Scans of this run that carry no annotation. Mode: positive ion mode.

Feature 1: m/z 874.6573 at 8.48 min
mz 52.9531, i 102;
mz 126.0013, i 90;
mz 146.9816, i 134;
mz 147.9584, i 91;
mz 184.0726, i 999;
mz 185.0787, i 143;
mz 380.8303, i 97;
mz 674.9160, i 110;
mz 812.6755, i 88;
mz 818.5879, i 102;
mz 818.6539, i 96;
mz 819.6097, i 112;
mz 821.5173, i 90;
mz 872.6599, i 97

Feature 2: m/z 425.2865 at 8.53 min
mz 90.9773, i 143;
mz 134.9972, i 114;
mz 162.9744, i 114;
mz 175.0386, i 96;
mz 176.0606, i 125;
mz 180.9875, i 172;
mz 181.0089, i 112;
mz 217.9487, i 120;
mz 239.1605, i 135;
mz 246.0028, i 88;
mz 307.2328, i 86;
mz 325.2710, i 161;
mz 341.9831, i 159;
mz 425.2891, i 999

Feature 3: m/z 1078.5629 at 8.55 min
mz 119.0867, i 281;
mz 133.0654, i 84;
mz 235.1471, i 74;
mz 263.1270, i 187;
mz 264.1318, i 67;
mz 307.1164, i 142;
mz 397.1963, i 131;
mz 398.2005, i 95;
mz 531.2744, i 999;
mz 532.2773, i 466;
mz 533.2795, i 213;
mz 548.2921, i 97;
mz 553.2539, i 289;
mz 554.2627, i 102

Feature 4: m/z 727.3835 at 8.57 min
mz 104.9742, i 265;
mz 135.1174, i 218;
mz 146.8794, i 205;
mz 184.0708, i 279;
mz 194.1194, i 401;
mz 247.2360, i 292;
mz 337.2722, i 407;
mz 339.2887, i 999;
mz 392.2922, i 210;
mz 412.9618, i 207;
mz 590.5651, i 194;
mz 613.2543, i 259;
mz 669.3326, i 824;
mz 727.3826, i 786

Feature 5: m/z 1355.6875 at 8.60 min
mz 306.2025, i 49;
mz 308.2548, i 55;
mz 669.3293, i 168;
mz 670.3312, i 142;
mz 671.5737, i 87;
mz 686.3571, i 95;
mz 687.3604, i 51;
mz 691.3130, i 999;
mz 692.3204, i 318;
mz 693.3054, i 99;
mz 693.4266, i 55;
mz 794.6088, i 73;
mz 812.5964, i 50;
mz 870.6682, i 56

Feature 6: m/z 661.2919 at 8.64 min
mz 659.2870, i 999;
mz 661.2913, i 104

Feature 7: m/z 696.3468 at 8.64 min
mz 166.1207, i 101;
mz 519.2628, i 112;
mz 525.1896, i 259;
mz 581.2377, i 960;
mz 581.2913, i 131;
mz 582.2437, i 180;
mz 637.3056, i 942;
mz 638.3025, i 220;
mz 639.3256, i 182;
mz 659.2862, i 999;
mz 660.3139, i 127;
mz 677.2961, i 137;
mz 692.3097, i 127;
mz 693.3121, i 124

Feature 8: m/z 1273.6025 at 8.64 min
mz 168.8687, i 253;
mz 246.1089, i 83;
mz 422.2318, i 88;
mz 465.3019, i 86;
mz 466.0526, i 82;
mz 581.2313, i 167;
mz 637.3055, i 999;
mz 637.4858, i 88;
mz 638.3049, i 341;
mz 639.3112, i 119;
mz 659.2739, i 122;
mz 719.2390, i 85;
mz 810.6016, i 110;
mz 859.5117, i 86

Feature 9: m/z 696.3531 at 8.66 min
mz 186.0259, i 139;
mz 283.1188, i 131;
mz 525.1837, i 163;
mz 526.2679, i 115;
mz 553.2627, i 121;
mz 571.0576, i 135;
mz 581.2429, i 999;
mz 582.2519, i 189;
mz 637.3063, i 488;
mz 638.3088, i 283;
mz 638.4200, i 133;
mz 659.2775, i 430;
mz 692.3058, i 187;
mz 693.3197, i 346

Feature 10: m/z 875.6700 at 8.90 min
mz 146.9837, i 120;
mz 184.0747, i 999;
mz 333.3951, i 97;
mz 367.3352, i 90;
mz 603.5429, i 143;
mz 689.5944, i 139;
mz 809.6009, i 111;
mz 813.5645, i 278;
mz 814.5834, i 218;
mz 815.5896, i 92;
mz 818.6025, i 92;
mz 872.6582, i 226;
mz 873.6447, i 95;
mz 875.6793, i 128

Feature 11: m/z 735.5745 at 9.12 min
mz 136.1360, i 91;
mz 139.1140, i 84;
mz 146.1047, i 95;
mz 184.0736, i 999;
mz 184.1089, i 79;
mz 219.1714, i 76;
mz 342.2922, i 81;
mz 398.0511, i 71;
mz 425.3094, i 70;
mz 459.2117, i 82;
mz 589.4499, i 67;
mz 590.5624, i 104;
mz 591.5630, i 117;
mz 593.5717, i 95

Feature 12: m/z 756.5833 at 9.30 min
mz 86.0959, i 43;
mz 125.0015, i 48;
mz 133.0986, i 41;
mz 149.1312, i 61;
mz 184.0754, i 999;
mz 339.2863, i 160;
mz 340.2923, i 52;
mz 363.2961, i 102;
mz 365.3039, i 43;
mz 442.2302, i 44;
mz 466.3281, i 44;
mz 573.4819, i 44;
mz 617.5873, i 72

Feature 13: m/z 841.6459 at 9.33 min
mz 104.1096, i 131;
mz 146.9967, i 129;
mz 184.0732, i 999;
mz 187.0824, i 133;
mz 229.1987, i 124;
mz 302.0290, i 139;
mz 395.8060, i 124;
mz 464.9897, i 133;
mz 502.9199, i 148;
mz 564.5499, i 124;
mz 654.5636, i 129;
mz 782.5740, i 146;
mz 838.6346, i 160;
mz 841.6545, i 122

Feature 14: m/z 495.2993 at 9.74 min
mz 106.0730, i 73;
mz 132.9908, i 79;
mz 135.0066, i 101;
mz 177.1149, i 86;
mz 184.0736, i 107;
mz 184.8887, i 107;
mz 185.8878, i 73;
mz 195.9956, i 124;
mz 229.1685, i 83;
mz 237.0076, i 97;
mz 269.1470, i 102;
mz 288.9014, i 83;
mz 493.2922, i 107;
mz 495.3035, i 999

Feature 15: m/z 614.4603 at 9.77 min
mz 105.0701, i 125;
mz 107.0621, i 114;
mz 132.1234, i 144;
mz 133.0716, i 123;
mz 139.0837, i 150;
mz 177.0905, i 999;
mz 178.1006, i 286;
mz 239.1240, i 112;
mz 278.9103, i 119;
mz 282.8248, i 118;
mz 336.1089, i 118;
mz 343.2090, i 125;
mz 348.9781, i 112;
mz 415.2381, i 150

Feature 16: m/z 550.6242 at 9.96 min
mz 109.1018, i 158;
mz 141.1142, i 153;
mz 141.1638, i 179;
mz 189.1216, i 150;
mz 235.1261, i 145;
mz 244.8444, i 145;
mz 284.2909, i 148;
mz 413.2670, i 140;
mz 437.9388, i 142;
mz 462.6946, i 150;
mz 477.3648, i 145;
mz 495.2721, i 145;
mz 515.1682, i 145;
mz 550.6263, i 999

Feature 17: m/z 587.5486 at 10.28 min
mz 120.9850, i 117;
mz 158.9598, i 88;
mz 184.8903, i 140;
mz 186.8978, i 99;
mz 216.9322, i 90;
mz 220.9531, i 102;
mz 239.1428, i 121;
mz 257.2414, i 90;
mz 268.8834, i 91;
mz 295.2447, i 95;
mz 337.8720, i 87;
mz 344.8724, i 87;
mz 428.0493, i 101;
mz 587.5508, i 999

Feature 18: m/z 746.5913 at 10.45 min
mz 95.0898, i 144;
mz 96.9206, i 117;
mz 184.0725, i 999;
mz 185.0995, i 132;
mz 216.9259, i 131;
mz 243.9398, i 138;
mz 260.9457, i 161;
mz 301.0064, i 134;
mz 341.2985, i 134;
mz 362.8528, i 123;
mz 403.8980, i 125;
mz 472.0105, i 131;
mz 605.5547, i 443;
mz 606.5846, i 127

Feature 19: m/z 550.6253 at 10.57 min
mz 87.9835, i 139;
mz 158.9579, i 125;
mz 191.0119, i 125;
mz 246.9728, i 146;
mz 252.8810, i 132;
mz 262.1476, i 134;
mz 296.2960, i 172;
mz 298.3458, i 184;
mz 378.9731, i 137;
mz 386.1623, i 163;
mz 463.9594, i 132;
mz 493.5375, i 160;
mz 547.4808, i 148;
mz 550.6213, i 999

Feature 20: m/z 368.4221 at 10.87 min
mz 135.0024, i 95;
mz 140.9014, i 101;
mz 147.0141, i 99;
mz 152.0090, i 153;
mz 162.0492, i 107;
mz 195.9700, i 116;
mz 196.8643, i 110;
mz 198.8720, i 120;
mz 202.1287, i 122;
mz 233.0208, i 131;
mz 252.8686, i 97;
mz 266.1347, i 116;
mz 315.8955, i 122;
mz 368.4201, i 999

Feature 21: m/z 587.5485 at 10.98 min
mz 135.0034, i 177;
mz 151.0137, i 110;
mz 158.9646, i 107;
mz 195.0201, i 95;
mz 206.8911, i 112;
mz 207.1772, i 134;
mz 210.1175, i 95;
mz 216.9282, i 208;
mz 299.2784, i 122;
mz 323.9608, i 113;
mz 383.1114, i 98;
mz 449.8967, i 112;
mz 552.9857, i 113;
mz 587.5510, i 999

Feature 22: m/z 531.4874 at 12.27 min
mz 80.9512, i 142;
mz 90.9766, i 370;
mz 135.0042, i 156;
mz 150.9277, i 135;
mz 158.9666, i 288;
mz 176.0683, i 144;
mz 202.9946, i 156;
mz 226.9528, i 488;
mz 260.9328, i 142;
mz 268.1330, i 151;
mz 392.1943, i 177;
mz 422.2068, i 144;
mz 529.4074, i 163;
mz 531.4838, i 999

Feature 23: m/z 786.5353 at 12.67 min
mz 124.0877, i 999;
mz 125.0864, i 204;
mz 146.9827, i 108;
mz 184.0722, i 429;
mz 216.9218, i 167;
mz 218.9165, i 135;
mz 226.9527, i 154;
mz 268.8365, i 111;
mz 295.8893, i 103;
mz 331.9489, i 108;
mz 517.9138, i 108;
mz 574.8680, i 109;
mz 605.5469, i 109;
mz 606.8191, i 120

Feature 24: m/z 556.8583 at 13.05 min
mz 94.9426, i 302;
mz 120.0048, i 372;
mz 147.0143, i 285;
mz 158.9628, i 749;
mz 170.9702, i 272;
mz 186.9923, i 280;
mz 190.9739, i 311;
mz 208.8941, i 368;
mz 216.9200, i 999;
mz 226.9531, i 451;
mz 291.2269, i 280;
mz 309.9006, i 267;
mz 371.1678, i 254;
mz 371.2814, i 272

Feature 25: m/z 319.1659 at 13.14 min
mz 147.1157, i 167;
mz 162.9898, i 154;
mz 176.1056, i 151;
mz 186.1345, i 154;
mz 208.2341, i 160;
mz 213.1159, i 639;
mz 223.1120, i 170;
mz 237.1101, i 206;
mz 238.1053, i 215;
mz 239.1023, i 167;
mz 246.0280, i 149;
mz 263.1312, i 167;
mz 278.1387, i 273;
mz 319.1662, i 999

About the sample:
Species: Homo sapiens
Instrument: maXis
Preparation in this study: Sputum thawed, extracted with ethyl acetate/methanol or ethanol, diluted in methanol with ampicillin standard; UPLC Kinetex C18 column, 0.1% formic acid water/acetonitrile gradient, Bruker maXis impact qTOF.
Sample: material: mouth rinse; method: C18 reversed-phase, positive ESI, maXis qTOF
Dataset: Cross Sectional CF Sputum Samples
